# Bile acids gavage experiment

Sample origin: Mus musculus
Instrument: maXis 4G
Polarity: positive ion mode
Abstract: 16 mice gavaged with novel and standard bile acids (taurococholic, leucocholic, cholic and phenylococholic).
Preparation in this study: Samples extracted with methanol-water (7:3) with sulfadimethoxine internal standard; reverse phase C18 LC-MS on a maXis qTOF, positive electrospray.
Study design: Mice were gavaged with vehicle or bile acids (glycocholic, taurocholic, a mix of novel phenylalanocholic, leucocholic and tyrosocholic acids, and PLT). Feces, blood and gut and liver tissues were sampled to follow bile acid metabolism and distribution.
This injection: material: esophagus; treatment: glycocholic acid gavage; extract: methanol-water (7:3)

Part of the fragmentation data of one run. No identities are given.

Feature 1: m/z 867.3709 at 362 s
(120.084, 0.046)|(136.076, 0.053)|(437.192, 0.104)|(453.163, 1.000)|(454.168, 0.337)|
(455.170, 0.129)

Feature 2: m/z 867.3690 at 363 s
(104.057, 0.049)|(120.081, 0.050)|(127.046, 0.044)|(136.077, 0.093)|(159.090, 0.053)|
(437.189, 0.116)|(453.165, 1.000)|(454.168, 0.170)|(455.166, 0.100)

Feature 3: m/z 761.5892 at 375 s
(111.074, 0.053)|(135.003, 0.120)|(136.074, 0.055)|(170.051, 0.053)|(184.073, 1.000)|
(185.076, 0.182)|(205.096, 0.077)|(329.061, 0.054)|(452.315, 0.064)|(500.145, 0.055)

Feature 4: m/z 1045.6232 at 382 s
(104.107, 0.088)|(184.073, 0.134)|(520.337, 1.000)|(521.340, 0.258)|(522.339, 0.108)|
(542.318, 0.224)|(543.326, 0.081)|(544.328, 0.082)|(568.337, 0.041)

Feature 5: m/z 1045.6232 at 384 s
(104.110, 0.067)|(184.073, 0.104)|(520.337, 1.000)|(521.343, 0.305)|(522.340, 0.097)|
(542.318, 0.192)|(543.326, 0.066)|(544.337, 0.234)|(545.340, 0.085)|(568.342, 0.059)

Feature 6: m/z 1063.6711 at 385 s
(104.109, 0.582)|(184.074, 0.119)|(520.343, 1.000)|(521.342, 0.348)|(542.322, 0.810)|
(543.314, 0.139)|(544.341, 0.815)|(545.340, 0.354)|(566.320, 0.124)|(1063.668, 0.346)

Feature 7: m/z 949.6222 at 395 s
(104.106, 0.215)|(184.070, 0.160)|(437.212, 0.068)|(496.341, 1.000)|(497.297, 0.069)|
(497.345, 0.382)|(498.341, 0.109)|(518.320, 0.518)|(519.324, 0.214)|(834.915, 0.061)

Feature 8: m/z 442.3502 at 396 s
(79.058, 0.055)|(85.030, 1.000)|(86.034, 0.125)|(95.087, 0.148)|(97.103, 0.060)|
(103.042, 0.062)|(144.102, 0.186)|(145.047, 0.191)|(165.162, 0.128)|(442.350, 0.462)

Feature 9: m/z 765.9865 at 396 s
(104.108, 0.161)|(184.074, 0.058)|(459.238, 0.111)|(496.337, 0.041)|(518.318, 1.000)|
(519.324, 0.247)|(520.322, 0.070)

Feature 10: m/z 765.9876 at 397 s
(104.108, 0.248)|(184.072, 0.072)|(459.244, 0.141)|(460.246, 0.077)|(518.321, 1.000)|
(519.320, 0.352)|(520.326, 0.099)

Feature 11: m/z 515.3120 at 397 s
(104.108, 0.351)|(146.981, 0.076)|(313.273, 0.040)|(459.246, 1.000)|(460.250, 0.074)

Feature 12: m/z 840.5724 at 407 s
(104.108, 0.223)|(485.264, 0.212)|(486.265, 0.054)|(544.335, 1.000)|(545.336, 0.219)|
(546.336, 0.060)

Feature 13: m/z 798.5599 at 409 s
(104.107, 0.285)|(135.006, 0.096)|(184.073, 0.246)|(341.195, 0.093)|(443.245, 0.357)|
(444.244, 0.088)|(502.327, 1.000)|(503.323, 0.223)|(504.335, 0.334)|(544.337, 0.099)

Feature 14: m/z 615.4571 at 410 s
(301.213, 0.156)|(302.206, 0.055)|(319.221, 1.000)|(320.230, 0.180)|(321.229, 0.071)

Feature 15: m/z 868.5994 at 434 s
(104.108, 0.155)|(184.077, 0.083)|(207.062, 0.056)|(229.072, 0.055)|(262.066, 0.052)|
(487.283, 0.205)|(488.275, 0.121)|(546.353, 1.000)|(547.353, 0.234)|(548.353, 0.048)

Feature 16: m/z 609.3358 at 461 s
(135.007, 0.116)|(154.049, 0.063)|(195.031, 0.061)|(209.074, 0.074)|(271.168, 0.066)|
(312.985, 0.068)|(409.178, 0.061)|(414.945, 0.061)|(462.820, 0.057)|(609.334, 1.000)

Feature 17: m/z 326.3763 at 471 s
(106.071, 0.063)|(135.005, 0.050)|(184.200, 0.046)|(186.219, 0.489)|(187.228, 0.049)|
(195.107, 0.068)|(326.375, 1.000)

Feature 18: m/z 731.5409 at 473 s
(184.073, 1.000)|(185.076, 0.041)|(377.265, 0.550)|(378.266, 0.125)

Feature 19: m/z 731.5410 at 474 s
(184.073, 1.000)|(377.264, 0.799)|(378.269, 0.242)|(379.272, 0.045)

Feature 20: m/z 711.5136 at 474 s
(123.028, 0.053)|(184.075, 0.086)|(244.870, 0.056)|(263.229, 0.071)|(355.171, 0.055)|
(356.171, 0.079)|(357.237, 1.000)|(358.244, 0.241)|(358.955, 0.064)|(377.262, 0.277)

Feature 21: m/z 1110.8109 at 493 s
(146.983, 0.065)|(723.504, 0.127)|(778.527, 0.185)|(779.549, 0.139)|(780.547, 0.205)|
(782.565, 1.000)|(783.566, 0.405)|(784.567, 0.213)

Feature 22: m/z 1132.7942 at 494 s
(373.201, 0.088)|(745.466, 0.165)|(756.549, 0.080)|(783.570, 0.073)|(802.535, 0.205)|
(804.548, 1.000)|(805.554, 0.694)|(806.564, 0.108)|(808.591, 0.212)|(809.580, 0.070)

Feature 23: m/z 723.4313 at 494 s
(95.088, 0.056)|(107.089, 0.079)|(133.087, 0.053)|(146.982, 0.081)|(184.071, 0.100)|
(247.145, 0.057)|(373.210, 1.000)|(374.212, 0.336)|(375.210, 0.060)|(666.476, 0.100)

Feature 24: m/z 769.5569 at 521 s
(146.977, 0.040)|(184.043, 0.043)|(184.074, 1.000)|(625.518, 0.150)|(626.525, 0.072)|
(627.530, 0.067)|(756.548, 0.041)|(758.558, 0.118)|(759.569, 0.054)|(760.586, 0.077)

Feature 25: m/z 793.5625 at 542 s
(177.113, 0.041)|(184.072, 1.000)|(191.126, 0.071)|(653.544, 0.042)|(758.558, 0.112)|
(759.566, 0.051)|(780.551, 0.149)|(781.561, 0.056)|(782.550, 0.066)

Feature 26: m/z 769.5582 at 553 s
(177.110, 0.071)|(184.071, 1.000)|(185.074, 0.076)|(186.080, 0.053)|(238.153, 0.054)|
(627.532, 0.144)|(758.568, 0.162)|(759.566, 0.058)|(766.529, 0.066)|(767.555, 0.059)

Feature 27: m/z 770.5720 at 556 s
(133.087, 0.041)|(184.073, 1.000)|(185.074, 0.090)|(205.150, 0.041)|(627.529, 0.179)|
(721.497, 0.059)|(758.564, 0.154)|(759.568, 0.083)|(767.548, 0.043)|(768.499, 0.068)

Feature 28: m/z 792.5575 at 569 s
(133.087, 0.097)|(177.108, 0.076)|(184.072, 1.000)|(185.081, 0.090)|(606.540, 0.085)|
(651.552, 0.075)|(733.531, 0.073)|(780.541, 0.171)|(790.529, 0.153)|(792.559, 0.231)

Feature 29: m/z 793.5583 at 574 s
(184.073, 1.000)|(653.549, 0.158)|(654.550, 0.076)|(733.480, 0.079)|(780.549, 0.309)|
(781.548, 0.148)|(782.576, 0.115)|(783.571, 0.089)|(790.540, 0.099)|(793.561, 0.107)

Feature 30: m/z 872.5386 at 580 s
(86.098, 0.069)|(146.981, 0.107)|(413.262, 0.069)|(621.484, 0.144)|(622.498, 0.082)|
(745.474, 0.292)|(804.553, 1.000)|(805.552, 0.368)|(806.560, 0.182)|(807.562, 0.076)
